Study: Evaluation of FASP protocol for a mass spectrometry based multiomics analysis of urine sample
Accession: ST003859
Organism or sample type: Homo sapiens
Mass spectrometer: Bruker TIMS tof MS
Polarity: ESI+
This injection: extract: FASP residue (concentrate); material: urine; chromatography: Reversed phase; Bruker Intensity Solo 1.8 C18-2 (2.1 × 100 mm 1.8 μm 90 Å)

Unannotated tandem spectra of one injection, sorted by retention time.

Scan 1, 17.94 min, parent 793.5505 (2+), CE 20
# DOMINANT
780.5434 184.0719 146.9809
# MAJOR
804.5450 796.5196
# MINOR
836.6580 832.5691 809.5830 808.5726 807.5618 806.5576 805.5460 795.5649 782.5549 781.5476 758.5612 627.5783 621.4765 611.4620 597.4778 124.9987
# TRACE
441.2317

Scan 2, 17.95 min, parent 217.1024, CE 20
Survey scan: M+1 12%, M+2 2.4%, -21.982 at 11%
# DOMINANT
156.3066 153.7314 127.6094

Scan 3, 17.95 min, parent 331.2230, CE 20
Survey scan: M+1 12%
# DOMINANT
331.2277 58.0656
# MAJOR
240.2720
# MINOR
316.1868 161.8571

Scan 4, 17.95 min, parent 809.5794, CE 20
# DOMINANT
184.0715
# MAJOR
809.5768 146.9806
# MINOR
807.5622 603.5331 185.0750
# TRACE
783.5612 782.5624 781.5532 780.5464 749.4966 721.4744 627.5836 627.5159 626.5779 625.5127 624.5013 602.5140 467.2489 135.1158 124.9978 71.0712

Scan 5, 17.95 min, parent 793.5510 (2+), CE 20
# DOMINANT
146.9808
# MAJOR
804.5424 780.5483 184.0725
# MINOR
807.5585 806.5551 805.5519 783.5628 782.5654 781.5478 623.4915 621.4800 611.4592 597.4773 575.4959
# TRACE
835.6604 808.5712 796.5795 796.5148 612.4609 550.4868 125.0004

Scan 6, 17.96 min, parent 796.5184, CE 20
# DOMINANT
184.0728
# MINOR
796.5209 794.5978 794.5220 784.5662 782.5643 780.5463 737.4457 611.4591 146.9800 86.0947
# TRACE
786.5909 783.5626 781.5466 754.5242 739.4600 735.4492 621.4801 598.4777 597.4778 576.5045 124.9978

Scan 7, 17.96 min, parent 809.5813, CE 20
# DOMINANT
184.0715
# MINOR
809.5768 807.5623 780.5498 185.0735 146.9799
# TRACE
807.6361 806.5621 805.5415 804.5466 782.5603 781.5526 652.5954 626.5862 625.5054 604.5276 603.5278 597.4788 124.9992 109.0966 104.1065 60.0804

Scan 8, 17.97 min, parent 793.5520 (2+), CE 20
# DOMINANT
184.0715
# MAJOR
804.5463 782.5580 780.5449 146.9797
# MINOR
809.6468 808.5758 806.5566 805.5485 796.6125 796.5181 781.5466 622.4824 612.4591 603.5297 597.4799
# TRACE
807.5690 754.5328 599.4857 313.2689 185.0756 57.0689

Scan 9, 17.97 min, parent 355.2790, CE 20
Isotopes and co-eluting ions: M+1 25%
# DOMINANT
355.2800
# TRACE
345.9253 259.0715 197.1511 148.8597 134.0884 131.0663 58.0640 55.0543 55.0392 46.0173

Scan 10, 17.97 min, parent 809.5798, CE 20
# DOMINANT
184.0722
# MINOR
809.5799 807.5586 185.0759 146.9806
# TRACE
805.5533 804.5455 784.5771 782.5596 781.5515 749.4977 653.6003 652.5989 626.5801 626.5151 625.5103 624.5004 603.5291 491.2430 135.1168 124.9981 86.0957

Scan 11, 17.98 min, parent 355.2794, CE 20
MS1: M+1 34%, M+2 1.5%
# DOMINANT
355.2786
# TRACE
306.2127 271.1368 262.2533 231.0535 184.0723 145.0226 102.9462 71.0861 58.0640 45.0334

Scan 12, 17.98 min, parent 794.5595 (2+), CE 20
# DOMINANT
184.0716 146.9810
# MAJOR
806.5598 804.5452 796.5145 782.5568 781.5482 780.5436
# MINOR
808.5781 807.5642 805.5483 797.5359 792.5831 783.5665 758.5684 737.4478 626.5742 612.4577 611.4597 597.4800 185.0752 57.0699

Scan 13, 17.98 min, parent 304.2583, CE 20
# DOMINANT
304.2575
# MAJOR
264.2297
# MINOR
213.2391 212.2464 91.0517 45.0331 42.9949
# TRACE
301.5822 238.8396 224.4290 169.7351 137.8898 71.2890 46.2363

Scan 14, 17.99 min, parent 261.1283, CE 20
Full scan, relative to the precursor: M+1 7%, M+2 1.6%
# DOMINANT
261.1279
# TRACE
184.8734 167.1100

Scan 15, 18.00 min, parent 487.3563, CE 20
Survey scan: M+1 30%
# DOMINANT
487.3561
# TRACE
442.4011 424.4001 413.0854 405.0904 392.8097 349.1732 341.2870 305.1520 271.1495 247.2039 242.9354 177.1487 161.1019 158.1352 113.9215 89.0588 84.9133 47.0684

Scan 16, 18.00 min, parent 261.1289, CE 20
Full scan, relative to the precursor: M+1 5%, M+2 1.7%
# DOMINANT
261.1288
# MINOR
230.2466
# TRACE
223.0842 125.1165

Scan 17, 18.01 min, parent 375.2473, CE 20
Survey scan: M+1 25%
# DOMINANT
375.2480
# TRACE
361.2303 359.0262 307.8817 281.9598 273.3282 249.1058 239.2377 236.2041 234.7907 197.2156 133.0859 61.0382

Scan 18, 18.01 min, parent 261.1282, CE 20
# DOMINANT
261.1294
# TRACE
253.8413 192.4287 108.5051 71.0159

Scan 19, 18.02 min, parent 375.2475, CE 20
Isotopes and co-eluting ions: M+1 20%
# DOMINANT
375.2479
# TRACE
331.3373 330.2025 240.2292 236.8955 192.0038 187.1370 184.0698 165.1635

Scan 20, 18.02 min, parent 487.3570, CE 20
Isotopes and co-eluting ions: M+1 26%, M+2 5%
# DOMINANT
487.3583
# TRACE
475.2930 442.4011 425.3990 413.3378 366.4378 305.1571 296.8463 293.9774 230.9723 195.9417 73.0285 43.0178

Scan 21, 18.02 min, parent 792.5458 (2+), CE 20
# DOMINANT
804.5484
# MAJOR
806.5548 782.5584 781.5530 780.5460 611.4595 184.0715 146.9801
# MINOR
808.5742 807.5539 805.5466 795.5990 794.5939 794.5181 760.5677 623.4966 621.4819 577.5133 177.1658 171.1161 57.0700 43.0536

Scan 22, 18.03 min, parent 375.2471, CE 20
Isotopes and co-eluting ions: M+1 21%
# DOMINANT
375.2480
# TRACE
355.3398 341.9929 337.3067 303.1013 249.1111 199.0073 195.7922 111.0396 52.9739 45.0341

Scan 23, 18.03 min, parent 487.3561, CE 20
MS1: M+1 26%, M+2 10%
# DOMINANT
487.3569
# MINOR
45.0337
# TRACE
458.0152 442.4861 442.4123 438.0093 424.3874 411.4482 398.3169 338.4098 313.7115 312.2233 284.2182 238.9756 221.1521 158.1341 91.0524 71.9460 65.9978 58.0648 44.9996 41.0402

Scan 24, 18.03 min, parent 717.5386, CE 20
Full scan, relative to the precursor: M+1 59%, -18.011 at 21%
# DOMINANT
717.5334 184.0720
# MAJOR
349.1960
# MINOR
715.5201 487.2792 351.2129 335.2180 278.1645 249.1204 185.0746 135.1153 41.0380
# TRACE
715.1105 579.4205 460.3147 426.2478 352.2233 350.2004 348.1803 329.1725 289.1737 134.1016

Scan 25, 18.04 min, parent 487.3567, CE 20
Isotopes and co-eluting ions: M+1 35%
# DOMINANT
487.3563
# TRACE
442.4007 426.3900 424.3974 408.3620 367.3203 313.3608 303.3316 266.2809 262.2383 259.0915 225.2444 192.8301 186.0892 155.0515 148.9239 148.0826 133.0856 110.0298 66.0285 46.0656

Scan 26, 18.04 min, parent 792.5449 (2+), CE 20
# DOMINANT
184.0723
# MAJOR
804.5466 780.5446 146.9801
# MINOR
808.5784 806.5579 805.5549 796.5220 794.6016 792.5419 783.5668 782.5571 759.5491 621.4826 611.4641 598.4807 597.4778 588.5388 186.0760 185.0731 57.0703 43.0538

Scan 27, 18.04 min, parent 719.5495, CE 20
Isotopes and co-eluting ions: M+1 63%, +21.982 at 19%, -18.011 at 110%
# DOMINANT
719.5439 717.5371 349.1949 184.0734
# MAJOR
353.2266
# MINOR
717.5933 701.4108 660.2866 632.4437 549.4210 370.3928 369.3546 354.2269 354.1652 352.2183 351.2118 335.2173 251.1391 221.1189 195.0982 161.1336
# TRACE
225.1078

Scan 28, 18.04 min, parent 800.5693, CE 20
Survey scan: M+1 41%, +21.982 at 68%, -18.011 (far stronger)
# DOMINANT
184.0720
# MINOR
146.9809
# TRACE
800.5710 799.0106 798.5450 798.5330 784.5767 783.5659 782.5590 781.5463 780.5503 759.5503 659.9630 638.5768 638.4763 621.4821 599.5004 313.2806 162.9575 153.1242 135.1171 60.0812

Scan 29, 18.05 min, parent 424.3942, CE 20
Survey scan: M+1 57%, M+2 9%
# DOMINANT
424.3940
# MAJOR
62.9826
# MINOR
385.1755 301.1403 266.1516 239.1498
# TRACE
217.2748 209.8516 205.9762 104.9364

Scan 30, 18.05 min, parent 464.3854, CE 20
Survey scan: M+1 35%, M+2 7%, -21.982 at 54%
# DOMINANT
464.3860
# TRACE
419.1360 397.2869 327.1024 271.1062 264.7714 229.1370 225.0396 193.1185 41.0372
